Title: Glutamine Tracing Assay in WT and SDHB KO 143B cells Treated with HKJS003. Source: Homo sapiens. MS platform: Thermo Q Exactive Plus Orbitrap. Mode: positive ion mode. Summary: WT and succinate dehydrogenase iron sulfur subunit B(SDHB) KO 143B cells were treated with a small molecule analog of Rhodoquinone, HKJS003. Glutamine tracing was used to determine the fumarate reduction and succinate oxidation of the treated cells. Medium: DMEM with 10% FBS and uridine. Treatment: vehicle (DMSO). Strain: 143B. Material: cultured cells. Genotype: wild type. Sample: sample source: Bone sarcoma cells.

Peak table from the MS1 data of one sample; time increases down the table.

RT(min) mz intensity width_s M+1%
7.69 234.185 4.3e4 9 -
7.71 239.139 3.1e5 40 16
7.71 271.146 8.3e4 13 -
7.71 196.073 7.9e4 20 -
7.71 136.079 7.5e4 14 -
7.71 192.138 7.1e4 69 -
7.71 193.086 4.1e4 13 -
7.71 202.108 3.8e4 14 -
7.73 271.133 7.9e4 17 -
7.73 221.988 7.7e4 7 -
7.73 354.135 6.6e4 9 -
7.73 170.118 6.5e4 59 -
7.73 94.046 6.4e4 58 -
7.73 346.124 5.4e4 7 -
7.73 130.155 5.4e4 23 -
7.73 184.030 4.6e4 32 -
7.76 311.139 2.1e5 7 -
7.76 191.103 1.8e5 12 -
7.76 304.100 1.6e5 9 -
7.76 307.026 1.3e5 10 -
7.76 349.118 1.1e5 13 -
7.76 174.088 8.8e4 12 -
7.76 252.989 8.8e4 9 -
7.76 354.077 8.4e4 7 -
7.76 187.108 7.9e4 14 -
7.76 118.069 7.5e4 14 -
7.76 227.164 7.3e4 42 -
7.76 168.123 6.1e4 65 -
7.76 282.146 6.0e4 14 -
7.76 142.948 5.7e4 10 -
7.76 159.100 4.1e4 19 -
7.76 121.975 3.9e4 14 -
7.78 148.043 3.0e5 11 -
7.78 332.095 2.5e5 11 -
7.78 177.069 2.4e5 10 -
7.78 274.187 1.9e5 11 -
7.78 310.113 1.9e5 14 -
7.78 106.087 1.9e5 11 -
7.78 283.075 1.8e5 13 -
7.78 424.115 1.8e5 9 -
